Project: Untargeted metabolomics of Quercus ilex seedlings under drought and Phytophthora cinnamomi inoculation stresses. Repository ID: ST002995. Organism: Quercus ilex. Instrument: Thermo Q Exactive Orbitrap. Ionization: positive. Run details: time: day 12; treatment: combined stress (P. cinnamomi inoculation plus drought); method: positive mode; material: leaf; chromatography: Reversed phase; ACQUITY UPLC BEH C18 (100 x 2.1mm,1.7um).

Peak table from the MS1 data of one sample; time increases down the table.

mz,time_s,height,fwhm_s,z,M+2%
337.0744,549,1.4e6,13,1,14
367.2812,550,4.5e6,5,1,-
307.2626,550,2.8e6,4,1,-
161.0958,550,2.1e6,3,-,-
203.1064,550,1.4e6,3,-,-
338.2660,550,1.2e6,3,-,-
261.1821,551,1.3e6,4,-,-
437.1927,552,5.2e6,3,1,-
415.2108,552,8.5e5,3,-,-
369.2969,553,2.6e6,4,-,-
281.2083,553,1.0e6,5,-,-
343.2950,554,4.9e6,4,-,-
365.2770,554,4.5e6,4,1,-
173.9846,554,2.6e6,210,-,-
249.1846,554,2.2e6,3,-,-
271.1664,554,1.2e6,3,-,-
119.0853,554,1.0e6,4,-,-
261.1245,554,9.6e5,3,-,-
349.2707,554,8.5e5,7,-,-
345.2031,555,8.3e6,3,1,-
323.2212,555,5.0e6,3,-,-
275.2729,555,1.9e6,3,-,-
281.1719,555,1.5e6,4,-,-
657.3962,555,1.4e6,3,-,-
365.2657,556,4.0e6,4,1,-
506.3832,556,2.2e6,4,1,-
140.0679,556,2.1e6,43,-,-
489.3567,556,1.8e6,5,-,-
205.1583,556,1.6e6,3,-,-
285.2032,556,1.4e6,4,-,-
471.3461,556,1.0e6,5,-,-
267.1562,557,2.3e6,3,-,-
219.1739,557,1.8e6,4,-,-
339.2501,557,1.0e6,4,-,-
279.1927,557,8.1e5,6,-,-
191.0852,558,4.6e6,3,-,-
277.1196,558,2.1e6,3,-,-
221.1507,558,1.5e6,3,-,-
389.2291,559,8.5e5,10,-,-
338.2660,560,1.9e6,3,-,-
303.1950,560,9.1e5,3,-,-
316.2242,560,7.9e5,4,-,-
242.2837,561,4.1e6,4,-,-
162.9912,561,2.4e6,198,-,-
293.2834,561,1.7e6,4,-,-
273.1457,561,8.9e5,3,-,-
289.1769,562,1.9e6,4,1,-
351.2521,562,1.4e6,3,-,-
249.1844,563,1.6e6,4,-,-
313.2133,563,1.1e6,2,-,-
228.2682,564,3.3e6,4,-,-
296.2580,564,1.3e6,3,-,-
292.2243,564,1.2e6,4,-,-
289.1535,565,3.3e6,3,-,-
267.1715,565,1.7e6,3,-,-
331.1507,566,1.6e6,5,-,-
74.0962,566,4.5e6,46,-,-
317.1145,566,1.8e6,3,-,-
101.0081,567,3.4e6,104,-,-
363.2499,567,1.7e6,3,1,-
278.2476,567,1.2e6,5,-,-
291.2291,567,1.1e6,6,-,-
301.2134,567,8.6e5,8,-,-
130.9649,567,8.0e5,56,-,-
305.2107,568,7.2e6,3,1,-
351.0987,569,8.3e6,3,1,-
318.2399,569,7.8e6,9,1,-
397.0952,569,1.4e6,3,-,-
372.2164,569,1.2e6,3,-,-
358.2005,569,1.0e6,3,-,-
344.1852,569,8.9e5,3,-,-
296.2581,570,2.3e6,3,-,-
683.3179,570,1.4e6,2,-,-
281.1720,570,4.5e6,3,-,-
613.2764,570,3.5e6,3,1,-
310.2006,570,2.5e6,7,-,-
259.1899,570,1.4e6,3,-,-
337.2346,570,1.2e6,3,-,-
363.1108,571,8.1e6,3,1,-
338.2317,571,4.3e6,4,1,-
310.2347,571,4.2e6,3,1,-
324.2163,571,3.5e6,7,1,-
369.1278,571,3.3e6,3,1,-
395.1372,571,2.8e6,3,-,-
288.2531,571,2.2e6,3,-,-
121.0282,571,2.2e6,3,-,-
347.1331,571,1.3e6,3,-,-
75.2840,571,1.1e6,4,-,-
381.0837,571,9.9e5,3,-,-
479.2606,571,9.1e5,3,-,-
379.0830,571,8.7e5,2,-,-
195.0651,571,8.4e5,4,-,-
315.1926,573,2.8e6,5,1,-
383.2033,575,3.5e6,4,1,-
295.1666,575,1.9e6,4,-,-
273.1843,575,1.3e6,4,-,-
320.2555,576,5.4e6,4,-,-
497.3593,576,1.7e6,3,-,-
293.1719,576,1.3e6,2,-,-
280.2630,576,1.2e6,4,-,-
